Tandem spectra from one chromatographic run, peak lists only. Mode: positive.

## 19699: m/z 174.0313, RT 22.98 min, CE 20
   Product m/z      Abundance
=============================
      168.5434            100
      158.1948            100
      150.2205            100
      114.4152            100

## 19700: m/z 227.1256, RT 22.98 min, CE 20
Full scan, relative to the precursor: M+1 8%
   Product m/z      Abundance
=============================
      188.0842             16
      174.0065             16
      166.9474             62
       76.9164             16
       46.0644            100
       45.0338             38

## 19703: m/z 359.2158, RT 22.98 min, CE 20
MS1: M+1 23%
   Product m/z      Abundance
=============================
      359.2143             44
      221.9880             17
      220.0129             40
      208.0136             12
      153.1609             12
      139.0384            100
      130.9226             75

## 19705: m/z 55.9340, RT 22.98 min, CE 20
   Product m/z      Abundance
=============================
       55.9341            100

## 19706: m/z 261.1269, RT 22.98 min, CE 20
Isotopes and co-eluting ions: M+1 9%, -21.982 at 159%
   Product m/z      Abundance
=============================
      261.1270             68
      252.8331             15
      136.9428             15
      117.9321             66
       81.9673             15
       81.9585             77
       55.0542            100
       43.0165             89

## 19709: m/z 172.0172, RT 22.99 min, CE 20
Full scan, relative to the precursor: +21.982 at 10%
   Product m/z      Abundance
=============================
      127.8904            100
      103.1201             43
       60.2452             43

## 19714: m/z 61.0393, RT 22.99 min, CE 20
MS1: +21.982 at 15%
   Product m/z      Abundance
=============================
       43.9845            100

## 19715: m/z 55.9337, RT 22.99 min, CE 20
   Product m/z      Abundance
=============================
       55.9346            100

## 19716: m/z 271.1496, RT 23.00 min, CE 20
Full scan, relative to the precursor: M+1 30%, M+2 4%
   Product m/z      Abundance
=============================
      254.2444             66
      253.2706             18
      191.9257             76
      150.9336             74
       43.0530            100

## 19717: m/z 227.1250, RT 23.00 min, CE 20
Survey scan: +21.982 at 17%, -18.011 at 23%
   Product m/z      Abundance
=============================
      157.0722            100
      121.0624             71
       93.9594             14
       71.9660             14

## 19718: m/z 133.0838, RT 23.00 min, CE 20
   Product m/z      Abundance
=============================
       46.8582             15
       45.0324            100
       40.1298             15

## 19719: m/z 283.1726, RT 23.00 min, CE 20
   Product m/z      Abundance
=============================
      205.9222             69
      134.0965             43
      133.0871             54
      128.1068             49
      111.0777             66
      102.0897             78
       71.0911             83
       55.0541             26
       45.0341             80
       41.0379            100

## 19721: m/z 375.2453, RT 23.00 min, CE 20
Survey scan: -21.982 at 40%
   Product m/z      Abundance
=============================
      375.2451            100
      299.9073              7
      294.0151              5
      256.7896              5
      233.0479              5
      227.2894              5
       57.0771              5
       53.0006             14

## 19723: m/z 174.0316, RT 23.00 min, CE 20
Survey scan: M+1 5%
   Product m/z      Abundance
=============================
      139.7527             43
      132.3488             43
      122.5751             43
      121.6493             43
      114.9575            100
      112.0520             43
       80.1138             43

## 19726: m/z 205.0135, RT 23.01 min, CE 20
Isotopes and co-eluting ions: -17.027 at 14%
   Product m/z      Abundance
=============================
      163.9711            100
      162.0891             21
      148.9612             52
      135.0058             58
       84.9584             94
       72.9357             45
       58.9941             64
       56.9417             97
       53.0024             68
       43.0174             42

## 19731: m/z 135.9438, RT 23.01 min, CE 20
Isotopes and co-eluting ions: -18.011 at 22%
   Product m/z      Abundance
=============================
      118.9206            100

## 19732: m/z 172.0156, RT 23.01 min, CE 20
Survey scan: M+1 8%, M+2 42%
   Product m/z      Abundance
=============================
      159.5856             27
      139.3424             27
       98.2238             27
       84.8293             27
       55.9379            100
       43.5595             27

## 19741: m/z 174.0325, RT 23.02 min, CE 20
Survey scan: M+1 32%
   Product m/z      Abundance
=============================
      170.8652             11
      158.5587             11
      113.0073             11
       69.4642             11
       55.9335            100

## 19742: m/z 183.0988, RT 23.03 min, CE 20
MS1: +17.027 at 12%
   Product m/z      Abundance
=============================
      179.0616            100
      157.2434             20
       86.3532             20
       45.0323             41
       41.7427             20

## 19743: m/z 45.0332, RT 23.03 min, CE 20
   Product m/z      Abundance
=============================
       43.5709            100

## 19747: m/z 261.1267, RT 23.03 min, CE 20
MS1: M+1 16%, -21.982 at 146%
   Product m/z      Abundance
=============================
      261.1246            100
      227.2231             14
      224.9490             62
      205.0322             14
      184.8901             51
      161.1325             43
      159.9690             89
      148.0844             55
       59.0304             55

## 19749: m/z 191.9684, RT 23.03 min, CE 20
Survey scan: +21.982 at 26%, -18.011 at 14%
   Product m/z      Abundance
=============================
      152.3450             15
      151.9727             49
       56.9419            100
       41.8656             87

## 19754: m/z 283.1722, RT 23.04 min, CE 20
   Product m/z      Abundance
=============================
      209.1849             37
      181.0090             41
      162.9947             36
       89.0558             59
       71.0846             98
       57.0772             30
       57.0709             59
       55.0556             31
       45.0338            100
       41.0379             36

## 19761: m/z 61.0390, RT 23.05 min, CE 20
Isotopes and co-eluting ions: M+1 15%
   Product m/z      Abundance
=============================
       44.0130            100

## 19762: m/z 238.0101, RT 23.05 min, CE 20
   Product m/z      Abundance
=============================
      104.9781             42
      103.0049             51
       69.0691             48
       56.9643             49
       55.9319             86
       55.0540             44
       45.0329            100
       43.0177             60
       41.0379             50

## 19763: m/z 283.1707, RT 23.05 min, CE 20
   Product m/z      Abundance
=============================
      247.2419             22
      233.1155             30
      133.1041             31
       89.0580             25
       57.0721             23
       53.0036             23
       45.0448             30
       45.0330            100
       44.0138             29
       41.0380             46

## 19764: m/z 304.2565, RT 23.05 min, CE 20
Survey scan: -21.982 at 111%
   Product m/z      Abundance
=============================
      260.1732             15
      245.9359             66
      227.9009             88
      194.0436             58
      149.9276             85
      117.9252             15
       94.9707             15
       63.9053             15
       55.9333            100

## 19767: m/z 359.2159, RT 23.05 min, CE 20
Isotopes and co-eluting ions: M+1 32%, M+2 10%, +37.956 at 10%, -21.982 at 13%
   Product m/z      Abundance
=============================
      359.2140             63
      318.9385             82
      300.2928             66
      240.9432             58
      227.9488             73
      148.9708             90
      128.9946            100
      111.9602             61
       85.1013             85
       81.0703             87

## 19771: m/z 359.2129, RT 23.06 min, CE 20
   Product m/z      Abundance
=============================
      359.2153            100
      350.2621             13
      300.2977             50
      277.3445             62
      263.0891             13
      235.8785             71
       92.0526             13
       82.0157             13
       55.0540             68

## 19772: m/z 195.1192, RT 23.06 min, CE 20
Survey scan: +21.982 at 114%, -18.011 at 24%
   Product m/z      Abundance
=============================
      150.9882            100
       87.9613             13
       65.0375             59
       45.0334             72

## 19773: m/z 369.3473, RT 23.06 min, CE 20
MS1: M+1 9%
   Product m/z      Abundance
=============================
      350.8569             70
      303.9110             43
      266.9089             52
      227.1235            100
      215.1759             78
      161.1181             20
      127.1482             20
       71.0862             96
       57.0700             59
       45.0341             85

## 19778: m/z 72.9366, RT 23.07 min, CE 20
   Product m/z      Abundance
=============================
       66.4967             14
       55.9341             69
       55.0540            100
       43.0630             14

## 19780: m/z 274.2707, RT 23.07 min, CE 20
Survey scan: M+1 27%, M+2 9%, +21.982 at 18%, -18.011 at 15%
   Product m/z      Abundance
=============================
      274.2677             43
      257.1143             38
      255.2478             61
      212.9640             42
      170.9433             30
      149.9588             47
      137.8972             34
       79.0818             10
       67.0531             40
       55.9336            100

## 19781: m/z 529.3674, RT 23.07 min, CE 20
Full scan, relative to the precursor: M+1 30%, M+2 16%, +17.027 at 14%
   Product m/z      Abundance
=============================
      403.2259             30
      359.2025             34
      177.1098             49
      175.8566             11
      167.1063             45
      147.0771             17
       50.0214             11
       45.0324            100
       43.0538             95
       41.0430             11

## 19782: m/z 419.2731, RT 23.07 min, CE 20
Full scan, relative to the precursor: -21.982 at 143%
   Product m/z      Abundance
=============================
      419.2747             97
      415.0523             15
      374.1957             15
      359.2155            100
      346.8844             28
      344.8264             37
      314.8535             38
      203.2155             15
      147.0130             15
      100.9435             15

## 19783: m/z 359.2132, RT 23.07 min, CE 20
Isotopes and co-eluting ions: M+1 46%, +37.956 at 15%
   Product m/z      Abundance
=============================
      341.2991             58
      321.2248             60
      301.2464             65
      240.2407             15
      228.9444             77
      191.8952            100
       83.0221             90
       43.0546             72

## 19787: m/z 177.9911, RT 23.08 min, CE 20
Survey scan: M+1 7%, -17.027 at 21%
   Product m/z      Abundance
=============================
      162.8063             31
       90.8486             31
       74.3251             31
       70.7935             31
       56.9635            100
       42.0276             31

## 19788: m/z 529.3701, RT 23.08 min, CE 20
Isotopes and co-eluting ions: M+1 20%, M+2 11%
   Product m/z      Abundance
=============================
      313.0270             18
      311.8408             18
      271.8437             67
      145.9174             18
       45.0331            100

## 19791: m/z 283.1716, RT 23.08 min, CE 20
   Product m/z      Abundance
=============================
       71.0845             18
       71.0473             11
       69.0693             12
       57.0699             13
       55.0540             28
       45.0334            100
       44.0129             19
       43.0538             57
       43.0174             12
       41.0380             41

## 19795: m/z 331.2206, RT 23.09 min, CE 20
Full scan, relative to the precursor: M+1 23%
   Product m/z      Abundance
=============================
      331.2208            100
      254.0287             69
      228.9317             69
      177.9908             64
      165.9494             66
      145.9648             93
      131.9696             90
      101.8867             79
       73.0274             92
       55.9324             93

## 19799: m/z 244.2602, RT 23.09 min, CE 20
   Product m/z      Abundance
=============================
      183.0660             42
      134.0539             16
      124.8968             16
      122.9108             84
      121.0589             16
      108.9246             16
       85.1029             82
       70.0353            100
       65.0183             16
       53.9381             73

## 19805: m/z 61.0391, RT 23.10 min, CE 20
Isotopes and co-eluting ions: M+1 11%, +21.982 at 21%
   Product m/z      Abundance
=============================
       47.0456            100

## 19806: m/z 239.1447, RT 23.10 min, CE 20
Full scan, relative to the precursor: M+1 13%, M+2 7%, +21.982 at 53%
   Product m/z      Abundance
=============================
      230.8959              4
      147.9749             20
      126.0604             19
      116.9609             20
       46.0365             49
       45.0341            100
       44.9910             27
       41.0377             23

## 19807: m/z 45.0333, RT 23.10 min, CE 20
   Product m/z      Abundance
=============================
       41.5176            100

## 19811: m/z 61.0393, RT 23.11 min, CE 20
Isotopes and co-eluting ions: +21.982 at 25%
   Product m/z      Abundance
=============================
       59.3410            100

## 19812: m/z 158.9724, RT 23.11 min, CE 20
   Product m/z      Abundance
=============================
      143.1962              7
       99.3956              7
       70.3051              7
       56.9413            100
       52.5355              7
       41.0873              7

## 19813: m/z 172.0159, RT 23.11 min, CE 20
   Product m/z      Abundance
=============================
      148.6642            100
       99.6559            100
       94.1301            100
       85.9942            100
       59.8676            100
       49.0677            100
       46.6433            100
       46.3293            100
       40.8981            100

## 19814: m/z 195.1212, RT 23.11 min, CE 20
   Product m/z      Abundance
=============================
      108.0799            100
       55.9346             60
       55.0168             91
       46.0368             81

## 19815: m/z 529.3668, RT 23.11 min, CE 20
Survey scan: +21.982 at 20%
   Product m/z      Abundance
=============================
      384.9990             18
      377.2643             55
      366.7417             18
      312.7657             18
      228.8751             18
      218.0914            100
      209.1162             86
      163.1095             69
      122.8920             18
       53.0563             18

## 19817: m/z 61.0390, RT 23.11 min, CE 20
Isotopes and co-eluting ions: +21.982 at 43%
   Product m/z      Abundance
=============================
       41.1599            100

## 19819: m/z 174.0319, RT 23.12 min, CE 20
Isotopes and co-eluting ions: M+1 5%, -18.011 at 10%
   Product m/z      Abundance
=============================
      122.3524             17
      115.4937             17
       98.8323             17
       74.3820             17
       72.9854             38
       59.0497            100
       40.3911             17

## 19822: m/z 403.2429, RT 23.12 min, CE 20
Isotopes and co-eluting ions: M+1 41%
   Product m/z      Abundance
=============================
      403.2405            100
      356.2470             15
      208.5421             15
      147.3791             15
      116.5637             15
       95.0855             72

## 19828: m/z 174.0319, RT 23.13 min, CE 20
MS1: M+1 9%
   Product m/z      Abundance
=============================
      115.8961             22
       86.0467             22
       66.0796             22
       63.0029            100
       55.9347             41

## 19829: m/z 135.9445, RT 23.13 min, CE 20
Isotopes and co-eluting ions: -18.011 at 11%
   Product m/z      Abundance
=============================
      103.5979             69
       87.0351             69
       60.1593            100
       59.4403             69

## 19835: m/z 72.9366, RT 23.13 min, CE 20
   Product m/z      Abundance
=============================
       72.9350             40
       55.9345            100

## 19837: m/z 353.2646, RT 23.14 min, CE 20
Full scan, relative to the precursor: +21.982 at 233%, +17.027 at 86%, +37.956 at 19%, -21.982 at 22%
   Product m/z      Abundance
=============================
      353.2632             30
      156.9341              8
      143.8812             34
       61.0390            100
       57.0688             52
       45.0331             35

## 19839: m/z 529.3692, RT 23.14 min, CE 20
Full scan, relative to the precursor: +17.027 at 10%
   Product m/z      Abundance
=============================
      501.9173             49
      403.2321             63
      395.7387             51
      252.9103             80
      232.0844             22
      231.8187             22
      221.0438             98
      121.0659            100
       87.0456             98
       45.0331             68

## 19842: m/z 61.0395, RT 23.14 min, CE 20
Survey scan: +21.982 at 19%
   Product m/z      Abundance
=============================
       43.8192            100

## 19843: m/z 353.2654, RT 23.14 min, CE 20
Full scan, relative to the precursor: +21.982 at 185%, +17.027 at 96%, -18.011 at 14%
   Product m/z      Abundance
=============================
      337.7913             18
      278.9290             22
      278.8853             94
      205.8634             18
      103.1376             18
       45.0333            100

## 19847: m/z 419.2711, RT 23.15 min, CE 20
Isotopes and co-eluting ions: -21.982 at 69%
   Product m/z      Abundance
=============================
      419.2724            100
      352.9086              8
      348.9103              8
      319.6747              8
      291.8276             34
      272.8069             33
      262.8432             12
      254.9775             33
      195.8719             43
      150.9671             42

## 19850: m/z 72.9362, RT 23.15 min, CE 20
   Product m/z      Abundance
=============================
       68.1591             11
       55.9339            100
       46.8970             11

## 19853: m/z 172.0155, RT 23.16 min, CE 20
   Product m/z      Abundance
=============================
       76.7607             19
       75.3366             19
       72.7294             19
       61.6514             19
       58.0648            100
       47.2874             19

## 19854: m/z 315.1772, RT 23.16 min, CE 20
   Product m/z      Abundance
=============================
      256.2636             25
      250.1288             15
      214.9668             32
       76.9936             15
       73.0286            100

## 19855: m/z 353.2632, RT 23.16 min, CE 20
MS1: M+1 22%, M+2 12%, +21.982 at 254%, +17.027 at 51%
   Product m/z      Abundance
=============================
      325.8641             25
      283.1745             31
      280.9023             27
      245.9945             27
      183.7829              7
      160.8817              9
      117.9335             19
       73.0272             53
       57.0012              6
       45.0329            100

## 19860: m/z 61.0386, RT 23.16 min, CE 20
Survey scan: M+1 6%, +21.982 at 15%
   Product m/z      Abundance
=============================
       45.1368            100

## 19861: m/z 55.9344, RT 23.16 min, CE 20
   Product m/z      Abundance
=============================
       55.9339            100
       44.0150              6

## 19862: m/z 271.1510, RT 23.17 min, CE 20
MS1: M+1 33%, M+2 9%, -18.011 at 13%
   Product m/z      Abundance
=============================
      239.7854             16
      168.9437             98
      166.9327             41
       76.8861             16
       64.9260             64
       57.0700            100
       43.0525             64

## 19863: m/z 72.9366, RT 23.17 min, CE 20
   Product m/z      Abundance
=============================
       72.9371             44
       55.9332            100
       54.2351             12
       52.8710             12

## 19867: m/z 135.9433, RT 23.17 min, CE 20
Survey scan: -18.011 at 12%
   Product m/z      Abundance
=============================
      113.5259            100
      107.9296            100
       72.9011            100
       60.2062            100

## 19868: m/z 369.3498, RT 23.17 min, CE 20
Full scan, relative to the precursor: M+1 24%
   Product m/z      Abundance
=============================
      369.3499             61
      229.9318             39
      227.1234             70
      216.9116            100
      193.1943             50
      172.8846             17
      165.0889             56
      164.1809             17
       89.0572             91
       45.0325             94

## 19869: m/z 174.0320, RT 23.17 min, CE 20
   Product m/z      Abundance
=============================
      168.3353             90
      141.7966             90
      129.7632             90
      101.2959            100
       91.2190             90

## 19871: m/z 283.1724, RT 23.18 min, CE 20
   Product m/z      Abundance
=============================
      164.9184             12
      163.0069             14
      129.9690              7
      114.0906             21
       87.0439             19
       73.0272             20
       55.0539             64
       47.1643              4
       46.7443              4
       45.0331            100

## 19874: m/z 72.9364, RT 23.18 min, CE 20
   Product m/z      Abundance
=============================
       55.9337            100
       49.8170             14

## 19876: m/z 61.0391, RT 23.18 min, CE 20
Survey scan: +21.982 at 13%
   Product m/z      Abundance
=============================
       61.5330            100

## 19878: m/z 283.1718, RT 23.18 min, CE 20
   Product m/z      Abundance
=============================
      239.1498             20
      239.0193             26
      132.9226             10
       71.0692             49
       57.0698             24
       55.0556             33
       45.0326            100
       43.0535             22
       41.0489             29
       41.0398             51

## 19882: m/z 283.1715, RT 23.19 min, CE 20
   Product m/z      Abundance
=============================
      247.9239             25
      133.0844             25
      127.0525             24
      100.9312             21
       89.0581             25
       73.9366             32
       71.0861             23
       69.0687             22
       45.0336            100
       41.0382             41

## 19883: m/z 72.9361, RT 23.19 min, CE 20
   Product m/z      Abundance
=============================
       72.9357             13
       67.8778              4
       55.9341            100
       46.8841              4

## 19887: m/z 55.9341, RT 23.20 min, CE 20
   Product m/z      Abundance
=============================
       55.9567             52
       55.9337            100

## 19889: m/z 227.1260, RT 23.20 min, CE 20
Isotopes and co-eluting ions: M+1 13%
   Product m/z      Abundance
=============================
      158.0424            100
      142.1196             38
      131.0018             75
       44.0495             73

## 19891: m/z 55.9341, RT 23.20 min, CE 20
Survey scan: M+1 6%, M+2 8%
   Product m/z      Abundance
=============================
       55.9345            100
       54.3104              9

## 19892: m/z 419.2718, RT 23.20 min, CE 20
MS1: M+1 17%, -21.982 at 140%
   Product m/z      Abundance
=============================
      419.2740             96
      358.8862             18
      261.0103             96
      139.8639            100
       72.0154             18

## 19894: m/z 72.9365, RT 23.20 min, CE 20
   Product m/z      Abundance
=============================
       61.3334             15
       55.9330            100
       49.9080             15
       40.2215             15

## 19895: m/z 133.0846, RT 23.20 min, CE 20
   Product m/z      Abundance
=============================
       96.4468             20
       73.1240             20
       72.9361            100
       65.8753             20
       45.0323             20

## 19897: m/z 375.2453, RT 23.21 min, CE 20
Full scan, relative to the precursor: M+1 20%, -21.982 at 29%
   Product m/z      Abundance
=============================
      375.2450            100
      332.9896              8
      299.9247              7
      251.1212             12
      249.9193             11
      205.1987              2
      204.1127              2
      114.9450              9
       71.0850             10
       43.0545              6

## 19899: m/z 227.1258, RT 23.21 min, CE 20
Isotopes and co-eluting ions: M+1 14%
   Product m/z      Abundance
=============================
      218.4673             22
      190.1592             22
      119.7344             22
       59.7412             22
       51.0225            100

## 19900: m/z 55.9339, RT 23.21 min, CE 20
   Product m/z      Abundance
=============================
       55.9337            100
       54.9362             56

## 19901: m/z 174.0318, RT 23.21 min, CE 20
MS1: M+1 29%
   Product m/z      Abundance
=============================
      107.8806            100

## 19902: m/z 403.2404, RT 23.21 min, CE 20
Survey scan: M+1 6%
   Product m/z      Abundance
=============================
      403.2443             44
      310.3522            100
      257.8789             58
      156.8923             64
      154.9596             16
      146.9863             16
      146.9730             69
      145.0870             16
       69.8945             16
       54.9784             16

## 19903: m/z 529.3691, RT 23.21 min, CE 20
   Product m/z      Abundance
=============================
      457.7733             46
      430.1494             36
      411.0594             14
      315.8676             57
      289.7804             16
      241.0457            100
      234.0976             14
      215.7946             14
      191.8600             14
       45.0324             84

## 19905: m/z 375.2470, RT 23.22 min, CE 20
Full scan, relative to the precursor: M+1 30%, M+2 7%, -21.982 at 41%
   Product m/z      Abundance
=============================
      375.2465            100
      314.9899             18
      304.9575             18
      287.0023             14
      276.9260             21
      243.9401             21
      229.0511              6
      185.9306              6
      156.0724             25
       43.0538             30

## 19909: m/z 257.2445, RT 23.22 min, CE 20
   Product m/z      Abundance
=============================
      216.0718              6
      152.9721             22
      116.9980             22
       69.0668             31
       57.0709             25
       45.0331            100

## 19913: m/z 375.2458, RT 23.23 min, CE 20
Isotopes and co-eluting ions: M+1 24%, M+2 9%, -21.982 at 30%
   Product m/z      Abundance
=============================
      375.2470            100
      368.1939              3
      343.9372              3
      312.3656              3
      233.8374             15
      230.0560              3
      127.9061              3
      127.8648             13

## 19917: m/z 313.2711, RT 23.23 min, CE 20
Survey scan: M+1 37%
   Product m/z      Abundance
=============================
      313.2738             51
      265.2861             16
      218.0422             91
      182.9342             77
      165.9008             47
      140.9631             18
      132.0038             61
       71.0860             63
       69.0680            100

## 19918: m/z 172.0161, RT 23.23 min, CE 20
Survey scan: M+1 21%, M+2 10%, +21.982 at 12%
   Product m/z      Abundance
=============================
       95.0044             13
       83.4080             13
       55.9345            100
       48.0753             13

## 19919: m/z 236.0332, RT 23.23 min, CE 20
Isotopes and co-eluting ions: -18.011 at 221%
   Product m/z      Abundance
=============================
      177.0064             46
      147.0913             65
       77.0380             99
       56.9397             72
       45.0331            100
       43.0177             74

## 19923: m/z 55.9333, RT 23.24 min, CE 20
   Product m/z      Abundance
=============================
       55.9336            100

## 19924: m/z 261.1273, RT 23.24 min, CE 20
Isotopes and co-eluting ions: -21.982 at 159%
   Product m/z      Abundance
=============================
      261.1279             95
      217.8173             15
      178.8745             44
      141.9556             31
      127.0206             15
      122.8920             15
      121.9647            100
       72.9357             36
       56.9418             31

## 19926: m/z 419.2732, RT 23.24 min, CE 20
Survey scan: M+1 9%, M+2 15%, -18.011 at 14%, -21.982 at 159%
   Product m/z      Abundance
=============================
      419.2720            100
      369.1778             12
      203.8254             12
      195.9463             41
      119.9547             12

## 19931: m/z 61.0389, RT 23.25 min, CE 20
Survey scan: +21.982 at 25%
   Product m/z      Abundance
=============================
       47.4973            100

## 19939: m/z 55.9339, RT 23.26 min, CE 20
   Product m/z      Abundance
=============================
       55.9461             38
       55.9346            100

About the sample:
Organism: Homo sapiens
MS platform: Bruker TIMS tof MS
Study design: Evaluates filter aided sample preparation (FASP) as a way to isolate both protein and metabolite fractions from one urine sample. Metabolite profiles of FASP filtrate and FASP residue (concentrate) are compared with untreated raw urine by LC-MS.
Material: urine
Extract: FASP residue (concentrate)
This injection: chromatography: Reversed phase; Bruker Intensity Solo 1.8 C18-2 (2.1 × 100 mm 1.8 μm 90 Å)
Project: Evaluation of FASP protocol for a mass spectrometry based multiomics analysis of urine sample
